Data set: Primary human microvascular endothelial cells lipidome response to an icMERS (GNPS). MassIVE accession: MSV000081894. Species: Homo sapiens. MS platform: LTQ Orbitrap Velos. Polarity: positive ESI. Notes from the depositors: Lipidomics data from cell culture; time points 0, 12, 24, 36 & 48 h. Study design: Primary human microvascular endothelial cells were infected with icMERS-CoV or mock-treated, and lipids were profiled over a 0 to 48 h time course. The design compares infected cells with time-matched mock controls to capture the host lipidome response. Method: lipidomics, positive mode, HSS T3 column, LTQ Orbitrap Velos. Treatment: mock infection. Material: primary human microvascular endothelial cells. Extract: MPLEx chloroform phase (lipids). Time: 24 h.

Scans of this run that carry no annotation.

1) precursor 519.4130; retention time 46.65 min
109.104 3
123.076 4
151.112 8
193.228 6
319.396 3
461.553 4
463.269 37
483.584 9
501.537 100
502.469 5

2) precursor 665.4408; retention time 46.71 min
495.263 28
497.238 30
535.295 50
540.470 30
541.477 96
551.327 28
553.299 42
591.358 64
609.366 20
647.420 100

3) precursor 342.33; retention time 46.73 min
282.315 100

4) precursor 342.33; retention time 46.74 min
282.366 100
324.413 3

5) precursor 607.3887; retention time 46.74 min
95.085 2
97.101 1
104.107 2
109.101 1
439.202 5
495.264 100
551.328 60
607.390 11

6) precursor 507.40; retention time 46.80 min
329.397 4
448.437 3
449.369 2
451.261 11
461.525 16
462.401 22
471.547 13
488.487 5
489.496 100
490.601 6

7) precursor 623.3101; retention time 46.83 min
249.226 3
267.213 47
321.994 32
511.331 3
567.301 29
604.421 7
606.143 100
606.813 2

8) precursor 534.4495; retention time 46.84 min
423.174 7
447.425 14
474.468 9
476.483 14
479.408 14
488.542 5
498.574 13
502.426 5
516.538 100
517.385 32

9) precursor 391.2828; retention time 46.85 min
71.082 14
111.152 2
113.124 31
123.100 3
149.002 100
167.002 21
233.218 2
261.223 13
279.124 94
373.380 15

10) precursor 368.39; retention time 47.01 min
125.124 5
256.290 7
282.296 21
284.320 6
295.351 7
311.284 6
312.384 22
326.345 27
350.401 100
353.344 9

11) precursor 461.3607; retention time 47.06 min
83.078 17
85.103 60
99.102 52
141.139 100
149.008 13
155.111 52
289.128 86
303.109 70
307.165 76
321.205 74

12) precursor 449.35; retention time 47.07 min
99.096 29
141.081 88
142.147 70
143.155 18
289.164 40
290.158 94
291.152 100
308.209 29
309.232 37
431.459 54

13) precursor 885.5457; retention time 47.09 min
184.074 14
269.226 17
283.018 67
287.237 19
309.275 11
339.288 31
343.259 15
569.492 14
603.532 14
625.516 100

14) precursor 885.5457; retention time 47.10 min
269.284 2
283.040 2
287.219 1
339.371 4
343.323 3
581.337 2
603.491 2
625.594 100
867.690 3

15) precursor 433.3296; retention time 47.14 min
127.125 68
141.118 80
149.008 39
275.098 98
289.089 100
293.148 34
307.171 27
375.392 11
414.478 8
415.412 63

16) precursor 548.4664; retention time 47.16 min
205.214 6
210.227 6
211.111 5
457.417 18
473.384 5
493.238 42
512.595 8
513.386 5
530.501 100
531.448 44

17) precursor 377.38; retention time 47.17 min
95.111 8
97.111 10
109.133 13
123.107 17
149.139 11
167.157 39
177.162 9
191.196 27
205.186 8
359.373 100

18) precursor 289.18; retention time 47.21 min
135.174 24
149.190 44
163.159 35
191.156 37
205.247 27
228.234 19
229.106 21
233.190 31
247.264 25
271.295 100

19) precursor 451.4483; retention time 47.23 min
109.104 47
111.107 33
123.121 56
125.099 44
137.126 36
151.125 100
165.177 46
193.181 61
415.433 68
432.884 34

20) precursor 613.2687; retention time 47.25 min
239.193 37
339.964 20
594.579 3
596.108 100
596.710 1

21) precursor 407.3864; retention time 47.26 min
95.085 50
109.101 84
113.059 100
123.080 30
123.117 83
137.096 36
137.132 72
151.148 62
155.106 39
407.387 38

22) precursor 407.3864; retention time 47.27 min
225.177 23
239.228 26
253.228 19
267.244 31
281.276 29
295.242 23
309.316 23
323.310 34
361.420 23
389.387 100

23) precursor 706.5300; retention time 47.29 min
125.000 1
184.073 100
185.076 26
186.077 11
706.525 3

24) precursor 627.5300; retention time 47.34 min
203.187 4
269.209 7
270.217 1
339.313 20
340.369 24
341.314 100
343.279 2
395.337 2
571.476 2
609.603 2

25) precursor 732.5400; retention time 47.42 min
184.057 100
185.069 28
186.071 10
227.186 9
255.230 11
496.439 1
674.726 1
715.422 17

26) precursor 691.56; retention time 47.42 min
124.999 2
184.073 100
185.077 28
186.077 12

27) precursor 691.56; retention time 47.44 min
184.072 100
185.050 32
186.068 16
340.264 1
352.397 2
569.438 2
633.702 1
635.505 2
673.590 22

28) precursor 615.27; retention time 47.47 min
239.271 24
340.008 7
341.165 8
342.020 12
481.101 4
502.542 5
596.520 9
597.578 34
598.265 100
606.858 5

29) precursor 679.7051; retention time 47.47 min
125.000 2
140.143 3
166.160 1
184.073 100
185.077 20
186.077 5
340.356 96
423.320 6
540.426 2
567.327 2

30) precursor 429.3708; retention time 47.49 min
163.111 17
165.091 100
177.090 9
191.106 11
201.127 13
205.122 13
219.137 10
352.393 23
356.388 11
429.371 85

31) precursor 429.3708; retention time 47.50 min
163.119 20
165.089 100
175.110 8
201.205 12
205.119 22
219.139 10
352.432 12
373.234 9
401.327 23
411.471 42

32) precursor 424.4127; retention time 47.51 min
284.246 7
365.433 8
366.355 11
367.265 5
368.238 16
369.166 53
382.385 8
394.370 4
406.437 76
407.441 100

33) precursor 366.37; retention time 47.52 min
95.085 4
97.101 7
111.117 5
114.091 4
128.107 4
135.117 4
149.132 5
331.335 19
349.346 27
366.373 100

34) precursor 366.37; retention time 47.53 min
226.237 6
240.265 6
254.228 7
268.280 7
282.298 7
296.281 6
310.292 6
331.359 48
348.656 6
349.368 100

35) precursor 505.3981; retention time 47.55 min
123.121 4
193.165 4
445.465 4
447.430 5
449.352 12
469.541 7
486.467 7
487.505 100
488.558 17
497.251 10

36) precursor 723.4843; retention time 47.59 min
133.086 4
146.982 11
184.073 89
185.077 22
186.077 11
309.278 10
373.359 3
500.479 4
540.474 100
664.466 38

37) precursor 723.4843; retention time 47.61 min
184.166 10
185.168 4
362.351 7
364.279 5
538.602 10
540.481 5
664.536 100
665.474 6
705.613 14
706.599 9

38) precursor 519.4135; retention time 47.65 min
123.154 6
151.174 6
363.347 3
377.320 5
407.413 3
419.319 3
463.287 41
483.586 8
501.491 100
502.419 5

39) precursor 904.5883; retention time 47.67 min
227.204 47
399.342 19
551.273 84
611.474 15
719.712 13
732.547 14
785.561 13
820.983 15
886.842 100
887.733 56

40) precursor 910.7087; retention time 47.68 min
255.268 21
283.153 67
311.264 29
629.687 8
649.613 22
650.556 100
651.580 57
880.598 26
892.794 11
893.869 22

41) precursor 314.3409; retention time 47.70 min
267.255 2
283.300 11
296.347 100

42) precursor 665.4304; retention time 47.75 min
553.333 2
591.406 10
609.384 37
647.482 100
648.615 1

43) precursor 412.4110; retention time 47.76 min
123.131 9
146.141 3
167.110 11
342.378 4
352.386 6
356.416 6
359.416 12
377.385 90
394.481 100
395.423 57

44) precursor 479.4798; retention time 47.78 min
109.083 39
111.073 34
123.085 44
125.079 40
151.131 55
165.120 32
193.172 47
423.202 32
443.453 45
461.448 100

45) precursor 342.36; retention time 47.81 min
282.359 100

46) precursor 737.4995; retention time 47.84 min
184.073 37
185.077 3
199.169 6
200.174 2
227.200 100
228.204 36
255.231 95
256.235 42
283.263 6
596.475 3

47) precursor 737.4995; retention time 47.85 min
184.133 11
227.212 85
228.180 17
255.253 100
256.230 20
283.299 9
552.596 23
596.595 14
719.706 8
720.559 7

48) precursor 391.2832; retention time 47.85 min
71.083 12
113.077 29
148.986 100
167.045 19
223.148 2
261.013 15
279.121 72
335.081 3
373.317 15
374.318 2

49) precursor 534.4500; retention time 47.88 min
227.244 10
328.358 14
423.295 8
474.446 7
476.478 11
479.276 81
498.523 11
516.513 100
517.421 39
526.104 6

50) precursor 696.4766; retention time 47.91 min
184.073 32
511.257 24
527.253 48
528.258 100
536.301 50
567.320 34
584.321 91
592.362 60
640.383 30
648.424 30

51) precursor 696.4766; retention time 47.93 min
584.356 2
622.440 2
639.570 2
640.443 17
648.489 30
679.436 100

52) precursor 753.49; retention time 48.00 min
97.927 5
146.981 53
184.073 100
213.776 5
349.724 5
548.476 22
570.455 32
631.711 5
668.487 6
753.481 7

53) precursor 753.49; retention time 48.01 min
184.025 15
569.626 19
570.571 19
612.613 7
693.459 75
694.460 100
695.483 4
706.568 5
735.773 16
736.639 5

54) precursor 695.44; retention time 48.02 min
184.073 100
185.076 37
186.077 25
527.254 42
535.297 10
583.317 69
591.359 24
639.379 36
647.421 17
695.436 8

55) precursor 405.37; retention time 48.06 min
125.139 1
149.138 1
279.261 1
293.252 100
294.291 5
321.392 2
347.423 2
349.276 2
387.441 17
388.376 2

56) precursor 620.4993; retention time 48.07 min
104.107 100
124.999 4
184.073 25
602.489 1
620.500 55

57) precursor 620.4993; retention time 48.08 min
184.047 14
562.505 10
563.670 17
564.344 56
565.379 17
575.530 10
585.682 9
601.794 12
602.563 100
603.456 38

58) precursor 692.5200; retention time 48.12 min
184.031 100
185.035 16
340.391 4
351.291 1
354.396 16
569.451 2
581.318 1
637.415 4
675.546 4

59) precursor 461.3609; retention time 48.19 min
99.117 43
113.118 9
141.135 71
149.012 9
155.133 59
289.073 100
303.152 75
307.192 34
321.193 23
443.489 4

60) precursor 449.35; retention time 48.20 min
85.083 35
99.094 30
141.124 89
142.144 67
289.063 41
290.174 100
291.180 99
308.201 24
309.253 29
431.464 97

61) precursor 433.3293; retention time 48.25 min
85.118 44
109.111 7
123.156 6
141.140 81
149.045 32
275.246 90
289.133 100
293.299 32
307.236 27
377.334 10

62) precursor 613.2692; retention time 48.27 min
239.210 39
339.997 17
593.637 1
594.810 4
596.224 100
596.882 2

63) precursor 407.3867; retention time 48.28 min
95.085 55
109.101 93
113.059 100
123.117 98
137.096 40
137.132 81
151.148 73
155.106 49
165.163 37
407.382 56

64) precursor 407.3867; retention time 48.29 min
239.193 22
253.289 22
267.244 30
281.283 28
295.267 22
309.288 22
323.295 32
337.288 21
361.428 21
389.383 100

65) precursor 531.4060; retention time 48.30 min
111.108 9
123.011 3
125.124 3
167.172 5
185.177 4
273.197 45
291.171 31
345.205 100
475.344 4
513.424 58

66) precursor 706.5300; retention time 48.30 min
124.999 3
184.073 100
185.077 25
186.077 11

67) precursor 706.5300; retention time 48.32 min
184.076 100
185.044 26
186.062 10
322.342 2
340.103 2
349.347 2
650.591 1
688.702 3

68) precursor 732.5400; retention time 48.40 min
184.066 100
185.047 25
186.073 11
227.204 8
255.224 10
714.809 3
715.619 10

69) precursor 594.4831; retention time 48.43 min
104.107 100
124.999 4
184.073 22
594.484 67

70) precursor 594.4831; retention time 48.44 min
295.258 12
535.566 13
536.587 12
537.484 10
538.274 62
549.608 35
559.603 12
576.548 100
577.598 84
585.549 14

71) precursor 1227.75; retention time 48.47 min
377.308 23
520.477 38
862.716 50
971.525 32
1006.751 87
1024.644 62
1065.911 39
1069.867 44
1073.871 24
1209.964 100

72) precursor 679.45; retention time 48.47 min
184.073 12
340.356 18
439.202 9
495.264 22
511.260 71
551.328 14
567.322 100
605.374 6
623.385 50
679.448 7

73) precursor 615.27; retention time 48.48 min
240.283 10
340.053 6
341.417 9
342.108 9
502.574 5
559.458 5
596.839 9
597.686 37
598.319 100
607.006 8

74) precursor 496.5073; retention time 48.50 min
422.472 2
433.524 3
439.189 4
440.256 18
441.299 3
451.457 3
460.442 3
461.539 5
478.530 40
479.444 100

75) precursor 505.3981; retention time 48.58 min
165.180 5
447.504 9
448.427 6
449.339 36
459.481 10
469.540 8
486.844 5
487.474 100
488.433 8
497.197 5

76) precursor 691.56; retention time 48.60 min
124.999 4
184.073 100
185.077 27
186.077 12

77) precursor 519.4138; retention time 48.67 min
123.148 3
151.125 5
193.181 3
459.240 5
461.514 7
463.411 13
473.518 5
483.493 8
501.480 100
502.453 6

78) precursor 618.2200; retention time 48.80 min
309.247 9
558.532 16
559.574 19
560.555 12
561.628 10
581.549 11
582.520 9
599.575 100
600.607 83
601.495 11

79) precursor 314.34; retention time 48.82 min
254.278 2
269.290 2
283.257 42
296.352 100
297.354 18

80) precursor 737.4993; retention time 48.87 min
184.074 20
199.204 18
283.318 27
482.398 28
483.486 17
552.617 82
596.550 100
661.596 17
719.643 19
720.601 17

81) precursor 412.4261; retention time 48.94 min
90.054 9
189.016 7
300.326 21
301.140 33
310.309 7
338.376 9
351.360 9
352.360 6
356.387 7
394.403 100

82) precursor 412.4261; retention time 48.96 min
167.166 3
301.326 5
338.420 7
342.311 6
356.375 8
377.316 17
380.349 3
382.447 3
394.408 100
395.390 28

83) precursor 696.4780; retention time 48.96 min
184.073 28
363.171 31
364.174 24
527.255 32
528.258 70
536.300 30
583.317 25
584.320 100
592.364 33
640.383 84

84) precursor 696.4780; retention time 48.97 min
420.308 1
583.406 1
584.396 4
622.490 2
633.611 4
639.558 6
640.472 35
648.516 27
679.477 100
680.226 2

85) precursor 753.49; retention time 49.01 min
95.085 2
124.999 4
146.981 36
184.073 100
185.077 10
547.474 4
548.473 14
569.452 8
570.455 19
694.449 3

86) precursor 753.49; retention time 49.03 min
184.068 27
393.411 4
569.534 16
570.507 22
612.560 8
693.513 77
694.533 100
695.597 8
735.642 10
736.544 7

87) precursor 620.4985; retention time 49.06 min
104.107 100
124.999 4
184.073 21
602.489 1
620.500 64

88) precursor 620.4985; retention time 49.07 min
184.083 19
308.214 34
313.295 11
543.461 16
561.568 12
563.739 15
564.443 39
601.572 27
602.629 100
603.483 18

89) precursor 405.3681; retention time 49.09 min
109.117 1
123.147 2
176.137 1
293.263 100
294.253 4
347.426 2
349.344 1
377.367 2
387.353 14
388.414 2

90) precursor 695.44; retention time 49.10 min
184.073 100
185.077 30
186.077 23
221.153 15
363.171 25
419.234 18
527.255 41
583.317 82
639.379 79
695.442 30

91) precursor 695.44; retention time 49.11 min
184.118 4
419.260 5
475.314 6
565.461 3
583.452 12
621.513 6
639.440 100
647.484 74
661.490 2
677.506 8

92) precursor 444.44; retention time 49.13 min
95.086 21
115.075 100
243.738 20
252.013 19
271.718 20
344.206 20
358.715 22
367.983 24
409.308 47
411.156 21

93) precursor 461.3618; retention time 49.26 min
99.126 40
113.102 9
141.111 74
149.048 11
155.147 65
167.118 2
289.079 97
303.140 100
307.203 32
321.202 28

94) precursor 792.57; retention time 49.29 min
184.058 12
605.612 13
606.640 17
607.604 100
612.744 1
651.567 5
774.844 2

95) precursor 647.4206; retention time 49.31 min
379.340 2
423.220 4
479.296 20
480.325 5
535.349 27
536.347 6
591.454 100
592.433 2
629.652 8

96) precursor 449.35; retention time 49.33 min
99.106 19
141.116 57
142.145 47
289.182 32
290.195 59
291.180 61
309.256 24
391.430 32
431.477 100
433.125 86

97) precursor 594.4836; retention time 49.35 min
104.107 100
125.000 3
184.073 20
594.485 62

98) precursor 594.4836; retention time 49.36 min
184.044 24
517.356 12
531.542 11
535.506 25
538.274 17
549.520 72
559.601 16
576.568 100
577.528 77
585.390 16

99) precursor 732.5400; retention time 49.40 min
184.068 100
185.060 29
186.039 13
227.278 1
255.303 1
714.698 2
715.685 4

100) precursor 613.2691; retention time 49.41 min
239.247 26
269.268 4
327.315 34
340.031 12
452.456 3
482.520 5
556.386 3
557.468 9
594.687 34
596.058 100
